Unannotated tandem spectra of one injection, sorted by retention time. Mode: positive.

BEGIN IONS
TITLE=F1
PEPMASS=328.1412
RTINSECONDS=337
328.143 100
298.134 89
268.120 42
208.098 26
232.110 15
215.106 13
238.108 12
203.104 11
231.102 9
246.133 6
237.218 6
259.108 6
292.143 6
268.041 5
206.083 5
83.090 5
173.048 5
209.157 5
END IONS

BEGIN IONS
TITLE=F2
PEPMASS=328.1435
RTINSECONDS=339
328.144 100
298.130 53
268.123 35
202.097 22
207.138 12
277.084 11
233.103 9
194.091 9
248.154 9
269.126 8
281.207 8
169.985 8
229.119 8
266.117 8
290.119 8
283.116 8
169.065 7
267.195 7
END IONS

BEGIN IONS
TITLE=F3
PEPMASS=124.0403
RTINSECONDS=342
124.039 100
80.051 6
END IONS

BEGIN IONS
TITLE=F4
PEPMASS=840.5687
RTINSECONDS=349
431.276 100
432.280 24
840.564 12
449.290 7
374.278 4
429.260 4
356.265 4
433.285 4
355.264 4
373.272 3
465.254 2
357.271 2
END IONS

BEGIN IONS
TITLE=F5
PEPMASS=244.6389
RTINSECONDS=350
242.135 100
233.130 79
224.128 36
215.117 9
203.100 7
223.059 5
206.118 5
82.982 5
176.086 5
164.074 4
149.053 4
161.074 4
212.109 4
197.100 4
185.051 4
216.122 4
233.081 4
107.072 3
END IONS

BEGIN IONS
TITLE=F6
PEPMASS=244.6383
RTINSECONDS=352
233.130 100
242.134 74
185.052 20
215.118 19
213.193 14
183.092 14
181.086 12
153.073 12
176.093 12
173.090 11
203.107 11
211.148 11
221.091 11
170.079 10
173.134 10
215.032 10
227.175 10
147.116 10
END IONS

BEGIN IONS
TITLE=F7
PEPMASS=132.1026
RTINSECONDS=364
86.099 100
132.105 97
112.029 3
87.106 3
105.073 3
END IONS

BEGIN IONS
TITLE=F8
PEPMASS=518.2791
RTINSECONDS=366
495.261 100
431.247 66
449.257 58
413.239 52
465.249 47
467.273 34
493.249 27
513.281 19
468.270 18
450.262 17
429.233 15
432.253 15
496.269 13
485.290 12
447.244 11
451.263 9
414.240 8
515.337 8
END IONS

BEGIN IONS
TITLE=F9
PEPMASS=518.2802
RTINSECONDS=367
495.265 100
449.261 81
467.269 52
431.247 44
465.257 34
413.233 32
513.275 25
493.245 24
477.250 21
447.249 21
414.246 19
468.271 19
395.221 16
496.262 16
180.104 15
450.263 14
451.264 13
313.252 12
END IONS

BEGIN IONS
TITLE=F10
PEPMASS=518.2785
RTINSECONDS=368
495.260 100
449.258 66
467.273 61
447.241 45
493.248 41
496.266 39
465.256 37
431.248 35
432.244 29
337.206 23
516.305 21
515.303 19
448.243 18
468.256 18
409.205 18
503.233 18
159.118 17
221.164 17
END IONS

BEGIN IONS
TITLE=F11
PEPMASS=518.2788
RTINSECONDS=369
495.266 100
449.258 64
413.225 51
447.237 49
431.248 43
467.255 36
465.246 36
493.258 30
466.251 26
468.266 24
495.208 22
494.255 21
515.654 21
496.259 17
515.271 17
273.188 15
414.244 15
133.065 14
END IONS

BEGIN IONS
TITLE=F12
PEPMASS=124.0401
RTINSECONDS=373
124.041 100
123.054 12
124.088 11
124.016 5
END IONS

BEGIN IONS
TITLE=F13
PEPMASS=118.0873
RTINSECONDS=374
118.087 100
104.019 12
END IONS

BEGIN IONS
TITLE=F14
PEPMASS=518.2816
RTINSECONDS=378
495.263 100
449.258 42
431.245 42
467.270 36
413.238 36
496.270 31
414.238 15
477.252 11
432.260 10
513.270 10
450.255 9
515.369 7
497.258 7
395.228 6
495.186 5
515.336 5
516.283 5
132.103 5
END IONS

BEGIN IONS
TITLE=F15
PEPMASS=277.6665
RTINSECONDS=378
225.132 100
237.141 88
177.084 35
250.131 33
238.140 23
137.133 22
234.138 19
187.083 19
212.062 19
266.155 19
156.062 15
246.161 15
130.048 15
132.045 15
173.080 15
245.151 15
248.162 15
250.760 14
END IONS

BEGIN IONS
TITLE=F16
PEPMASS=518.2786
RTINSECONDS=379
495.261 100
467.268 58
431.247 52
413.236 51
449.257 43
496.270 27
395.219 14
432.257 13
450.267 13
468.275 11
515.286 10
414.247 8
513.278 6
497.259 6
313.222 6
357.275 5
496.164 5
515.338 5
END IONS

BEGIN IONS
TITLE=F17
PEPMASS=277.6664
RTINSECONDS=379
237.141 100
225.135 91
177.083 60
248.148 54
228.142 53
234.128 38
157.069 38
271.122 35
109.105 33
159.118 31
179.101 31
262.091 31
184.090 30
188.098 30
170.077 28
163.069 26
198.113 26
147.058 25
END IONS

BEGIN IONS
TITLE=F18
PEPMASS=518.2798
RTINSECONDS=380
495.262 100
431.246 78
467.267 72
413.237 49
449.254 46
468.265 21
395.223 20
496.275 19
432.248 18
450.263 17
414.241 14
465.251 14
447.237 11
324.112 10
415.274 9
477.248 9
506.463 9
355.257 8
END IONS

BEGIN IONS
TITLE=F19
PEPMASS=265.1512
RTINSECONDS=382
245.135 100
244.119 77
113.960 71
187.075 60
254.144 55
263.149 53
233.133 49
193.949 41
138.049 40
214.109 40
224.135 39
233.027 39
203.103 37
243.136 36
213.103 35
255.127 35
112.122 34
232.135 34
END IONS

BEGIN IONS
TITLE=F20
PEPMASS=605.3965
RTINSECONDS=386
605.392 100
401.253 62
447.237 40
402.257 29
410.763 28
355.260 26
410.256 24
392.250 19
429.228 19
448.243 17
465.252 16
411.261 12
401.748 12
357.279 11
309.261 11
373.271 11
411.777 9
310.210 9
END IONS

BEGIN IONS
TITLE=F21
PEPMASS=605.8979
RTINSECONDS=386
447.244 100
410.258 90
401.253 83
604.388 62
429.227 57
392.245 46
309.254 42
410.745 41
411.222 28
448.243 26
598.388 25
409.253 24
419.253 22
355.272 21
402.256 19
450.757 19
442.156 18
418.750 18
END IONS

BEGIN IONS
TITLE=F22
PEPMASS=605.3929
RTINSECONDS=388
605.393 100
429.232 45
401.252 35
309.255 32
418.246 28
410.255 27
411.220 27
392.243 25
409.257 25
445.229 25
447.237 23
400.747 21
175.114 20
479.940 19
410.758 19
353.181 18
603.410 18
200.152 18
END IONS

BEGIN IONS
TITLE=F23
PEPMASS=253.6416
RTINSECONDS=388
232.121 100
244.133 60
215.116 50
241.125 33
243.138 31
125.099 30
224.127 29
186.091 26
151.154 24
233.066 23
223.114 21
211.976 20
229.103 20
240.071 19
170.980 17
133.063 17
145.004 17
252.117 16
END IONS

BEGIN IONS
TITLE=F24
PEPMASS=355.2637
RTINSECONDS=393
355.265 100
313.220 13
105.072 13
185.133 12
109.103 11
171.109 10
306.121 10
101.059 10
159.115 10
353.215 10
143.079 9
317.247 9
337.254 9
259.165 8
160.122 8
336.883 8
131.083 8
135.082 8
END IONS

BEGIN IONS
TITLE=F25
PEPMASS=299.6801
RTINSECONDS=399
265.156 100
229.137 45
286.169 32
256.149 28
268.164 26
91.871 20
229.076 20
233.138 19
256.203 19
238.141 18
280.264 18
197.135 15
151.036 13
201.194 12
257.213 12
95.085 11
247.132 10
139.989 10
END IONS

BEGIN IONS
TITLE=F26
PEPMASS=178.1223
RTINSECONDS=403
178.125 100
119.051 42
149.016 16
138.067 11
166.042 10
97.991 9
114.969 9
155.026 8
160.073 8
112.992 7
154.930 7
161.960 6
END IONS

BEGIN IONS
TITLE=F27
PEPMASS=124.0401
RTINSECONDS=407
124.041 100
79.022 6
80.090 6
END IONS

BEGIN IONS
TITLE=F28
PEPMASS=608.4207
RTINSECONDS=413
357.279 100
608.425 70
449.257 45
413.238 30
431.247 28
358.283 22
467.267 19
450.260 15
447.243 12
429.231 11
599.419 10
432.249 9
465.253 8
395.225 8
414.241 7
448.250 5
411.259 5
247.168 5
END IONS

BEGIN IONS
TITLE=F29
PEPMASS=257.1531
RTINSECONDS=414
234.137 100
225.134 60
246.149 55
237.143 29
243.142 27
233.132 26
255.151 14
177.086 13
216.128 12
235.140 10
178.098 8
95.088 7
171.087 7
245.884 7
204.110 5
228.141 5
170.083 5
244.144 5
END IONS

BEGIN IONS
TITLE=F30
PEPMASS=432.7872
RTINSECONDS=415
357.279 100
431.244 61
412.276 59
421.276 43
413.236 42
412.776 35
421.780 29
358.279 20
414.240 17
395.227 15
403.268 12
394.263 9
149.131 9
201.164 8
403.768 7
195.138 7
301.222 5
415.232 5
END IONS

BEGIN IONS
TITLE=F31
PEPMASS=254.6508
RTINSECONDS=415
234.140 100
225.132 78
246.148 34
170.078 30
161.076 22
243.138 21
233.132 16
81.072 16
123.123 15
216.128 14
218.080 10
193.237 10
178.096 9
210.117 9
213.249 9
164.080 9
149.142 8
224.126 8
END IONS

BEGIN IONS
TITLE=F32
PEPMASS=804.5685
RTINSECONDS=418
415.282 100
413.266 37
357.278 24
416.286 22
608.420 22
608.923 20
433.293 18
414.269 9
358.281 8
609.425 7
410.328 6
449.255 6
408.313 4
607.915 4
434.299 3
417.285 3
785.594 3
607.412 3
END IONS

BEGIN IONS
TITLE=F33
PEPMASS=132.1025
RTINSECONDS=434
132.103 100
86.099 73
87.102 8
113.965 8
100.030 5
115.943 3
END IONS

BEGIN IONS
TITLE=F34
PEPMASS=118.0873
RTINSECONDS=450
118.087 100
97.028 7
END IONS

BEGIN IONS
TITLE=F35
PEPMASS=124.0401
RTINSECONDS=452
124.041 100
84.953 4
121.036 4
105.043 3
END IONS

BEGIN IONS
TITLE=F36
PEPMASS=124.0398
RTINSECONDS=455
124.041 100
84.964 5
END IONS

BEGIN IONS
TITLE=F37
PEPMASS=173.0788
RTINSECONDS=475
173.077 100
151.017 12
153.952 10
149.941 8
150.017 8
157.978 6
END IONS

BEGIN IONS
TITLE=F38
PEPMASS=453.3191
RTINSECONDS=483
453.318 100
115.040 11
433.289 7
451.290 7
289.680 7
307.259 6
408.714 6
330.096 5
235.167 5
314.149 5
181.126 5
325.293 5
328.664 5
254.075 5
435.309 4
119.086 4
361.230 4
85.032 4
END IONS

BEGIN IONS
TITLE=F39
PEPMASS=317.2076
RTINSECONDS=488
317.205 100
274.143 17
245.066 15
217.189 14
192.066 13
84.081 13
105.050 12
222.121 12
97.064 11
110.079 11
176.038 10
175.147 8
297.270 7
131.004 7
END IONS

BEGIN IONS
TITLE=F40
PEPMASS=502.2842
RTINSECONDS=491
451.272 100
479.267 71
433.260 46
499.336 32
415.253 30
500.342 28
452.283 27
480.281 20
227.105 16
313.273 15
397.238 14
416.260 14
208.137 12
434.258 12
454.295 11
228.112 11
351.188 11
466.368 11
END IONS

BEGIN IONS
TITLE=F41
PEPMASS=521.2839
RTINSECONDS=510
184.074 100
521.286 71
104.108 37
341.307 23
506.366 13
125.001 12
357.297 12
327.291 11
265.253 9
195.003 8
518.295 7
339.292 5
518.341 5
86.100 5
269.043 5
447.246 5
328.291 4
258.106 4
END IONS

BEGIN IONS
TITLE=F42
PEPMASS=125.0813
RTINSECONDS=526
125.082 100
84.960 72
104.033 57
102.988 52
107.061 41
102.972 39
107.024 39
80.052 34
END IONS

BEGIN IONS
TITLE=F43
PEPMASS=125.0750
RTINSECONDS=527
84.962 100
125.074 69
115.034 63
111.029 39
END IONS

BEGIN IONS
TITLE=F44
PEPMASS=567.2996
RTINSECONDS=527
567.298 100
509.295 8
508.283 7
565.388 6
493.256 5
479.250 5
435.254 4
101.024 3
449.274 3
217.072 3
497.327 3
564.366 3
304.937 3
396.242 3
523.241 3
244.034 3
365.012 2
189.105 2
END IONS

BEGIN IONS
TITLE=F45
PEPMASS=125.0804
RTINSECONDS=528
84.962 100
112.037 80
125.084 80
78.036 61
116.975 48
END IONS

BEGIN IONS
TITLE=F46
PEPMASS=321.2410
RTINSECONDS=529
321.237 100
179.183 15
265.183 14
113.996 13
319.245 11
123.116 11
265.249 11
184.112 10
302.214 10
241.077 8
250.978 8
276.095 5
307.297 5
END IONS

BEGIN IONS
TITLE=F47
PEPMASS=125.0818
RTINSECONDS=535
83.064 100
84.963 87
84.045 81
84.871 55
111.969 45
END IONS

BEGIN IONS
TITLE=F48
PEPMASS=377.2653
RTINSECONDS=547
377.266 100
131.007 14
144.092 9
192.002 9
230.999 8
215.076 8
248.913 8
296.246 7
297.694 7
97.104 7
135.025 7
375.236 7
321.162 6
244.139 6
309.186 6
331.225 6
252.087 5
223.051 5
END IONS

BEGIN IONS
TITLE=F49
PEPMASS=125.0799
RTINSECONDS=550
84.961 100
81.896 20
END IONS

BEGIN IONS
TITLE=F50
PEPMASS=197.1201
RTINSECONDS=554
197.119 100
149.015 61
167.021 26
95.088 24
81.071 22
131.003 19
97.066 12
135.121 8
137.129 8
124.912 7
83.093 7
186.013 7
123.112 7
147.104 6
154.971 6
100.992 6
161.133 5
113.903 5
END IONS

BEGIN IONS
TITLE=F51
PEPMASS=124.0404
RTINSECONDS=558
124.041 100
82.946 4
END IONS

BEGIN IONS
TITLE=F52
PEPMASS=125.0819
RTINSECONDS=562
84.960 100
END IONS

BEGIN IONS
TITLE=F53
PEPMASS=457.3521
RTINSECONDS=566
457.351 100
414.255 9
455.336 8
455.266 7
248.177 6
352.352 6
153.161 6
185.015 5
450.515 5
447.734 5
189.164 5
411.208 5
304.879 5
332.259 5
443.337 5
227.079 5
273.034 5
418.245 5
END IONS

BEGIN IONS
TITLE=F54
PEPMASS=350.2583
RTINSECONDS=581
350.258 100
331.281 32
239.240 31
131.000 20
83.087 19
313.276 19
329.243 18
86.105 18
344.140 18
203.180 16
313.194 15
328.253 15
316.201 15
318.217 15
331.232 15
327.165 14
348.308 14
231.051 13
END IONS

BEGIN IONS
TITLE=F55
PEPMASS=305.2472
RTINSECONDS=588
305.251 100
81.074 19
175.147 19
151.149 18
109.105 18
161.084 17
187.149 15
149.136 13
282.155 13
128.079 12
138.134 12
213.164 12
267.053 12
212.242 11
91.057 11
95.087 11
174.135 11
181.162 11
END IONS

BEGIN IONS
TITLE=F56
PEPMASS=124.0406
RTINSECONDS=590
124.040 100
116.968 5
END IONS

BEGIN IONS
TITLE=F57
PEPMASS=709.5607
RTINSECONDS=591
379.281 100
353.266 61
380.285 31
354.272 8
349.270 4
350.275 3
349.219 3
381.291 3
675.515 3
337.136 2
162.126 2
END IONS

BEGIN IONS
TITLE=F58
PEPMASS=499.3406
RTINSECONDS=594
499.340 100
140.070 19
497.279 10
497.385 2
363.250 2
455.306 2
126.026 2
141.071 2
413.216 2
235.043 2
250.150 2
496.357 2
155.005 1
285.259 1
347.715 1
399.022 1
451.312 1
221.084 1
END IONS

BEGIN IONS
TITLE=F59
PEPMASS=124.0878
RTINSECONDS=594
124.089 100
84.084 10
83.063 7
107.063 6
81.048 5
END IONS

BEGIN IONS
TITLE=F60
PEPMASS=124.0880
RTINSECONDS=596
124.089 100
80.050 8
END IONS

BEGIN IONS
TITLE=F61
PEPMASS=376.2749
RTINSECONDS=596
376.276 100
339.218 19
244.153 17
223.052 14
112.029 12
265.251 12
335.171 11
122.108 10
199.147 10
109.100 10
357.238 10
216.134 9
267.255 9
111.084 8
339.167 8
245.154 8
153.976 8
321.221 8
END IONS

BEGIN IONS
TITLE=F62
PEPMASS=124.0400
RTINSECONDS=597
124.088 100
124.041 88
123.097 24
123.057 15
123.077 4
END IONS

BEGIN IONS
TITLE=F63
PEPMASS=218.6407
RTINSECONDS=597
207.131 100
149.012 53
135.121 21
131.005 20
217.110 19
83.089 15
198.126 14
153.947 14
208.142 14
197.120 13
167.017 12
149.129 12
152.043 11
183.165 10
148.991 10
148.087 8
207.058 7
93.069 5
END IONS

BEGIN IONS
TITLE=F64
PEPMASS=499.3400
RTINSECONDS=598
499.337 100
140.070 66
497.289 17
173.014 9
133.090 9
240.233 7
260.212 6
319.843 6
397.359 6
496.345 6
379.275 6
395.242 5
443.319 5
497.335 5
249.042 5
481.159 5
380.324 5
496.425 5
END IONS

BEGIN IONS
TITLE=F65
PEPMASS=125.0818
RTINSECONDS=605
102.976 100
80.052 83
81.054 83
84.961 53
END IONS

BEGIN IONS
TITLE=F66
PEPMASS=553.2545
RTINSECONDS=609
553.256 100
485.342 11
356.125 10
198.861 9
412.285 9
374.207 9
459.291 9
120.092 9
90.056 8
115.960 7
309.276 7
535.369 7
337.180 7
435.328 7
536.998 6
124.939 6
241.080 6
515.374 6
END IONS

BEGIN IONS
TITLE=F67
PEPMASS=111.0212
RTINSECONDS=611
97.009 100
88.007 54
106.016 23
105.015 19
100.014 18
79.000 17
89.011 16
98.975 15
107.012 14
96.011 11
END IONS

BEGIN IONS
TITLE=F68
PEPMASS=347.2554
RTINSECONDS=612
347.260 100
345.214 28
81.075 14
166.982 12
322.917 12
184.775 11
246.136 11
345.010 11
257.159 11
303.975 11
327.224 11
239.092 10
252.924 8
345.043 8
99.117 8
167.074 7
286.287 7
329.179 7
END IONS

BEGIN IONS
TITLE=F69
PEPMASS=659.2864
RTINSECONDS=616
659.283 100
355.280 5
639.455 5
657.372 5
656.846 4
581.285 4
280.953 3
296.296 3
578.052 3
480.389 3
264.917 3
345.253 3
621.313 3
626.399 3
232.156 3
369.258 3
511.744 3
130.081 3
END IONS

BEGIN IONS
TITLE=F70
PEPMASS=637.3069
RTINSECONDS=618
637.306 100
581.245 34
337.023 16
582.246 11
525.182 10
393.085 10
583.251 3
147.117 3
239.047 3
227.046 2
526.183 2
394.089 2
581.164 2
295.110 1
338.037 1
163.015 1
175.018 1
189.165 1
END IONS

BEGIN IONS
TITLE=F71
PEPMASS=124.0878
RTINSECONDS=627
124.087 100
124.041 55
123.093 10
123.055 7
END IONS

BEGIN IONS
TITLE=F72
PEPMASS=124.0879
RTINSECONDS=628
124.088 100
83.062 3
END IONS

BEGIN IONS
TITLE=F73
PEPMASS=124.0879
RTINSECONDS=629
124.089 100
84.054 8
84.962 4
102.958 4
END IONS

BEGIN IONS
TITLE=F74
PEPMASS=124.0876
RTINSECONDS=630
124.088 100
116.970 4
END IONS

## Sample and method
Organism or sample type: Mus musculus
MS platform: maXis
Preparation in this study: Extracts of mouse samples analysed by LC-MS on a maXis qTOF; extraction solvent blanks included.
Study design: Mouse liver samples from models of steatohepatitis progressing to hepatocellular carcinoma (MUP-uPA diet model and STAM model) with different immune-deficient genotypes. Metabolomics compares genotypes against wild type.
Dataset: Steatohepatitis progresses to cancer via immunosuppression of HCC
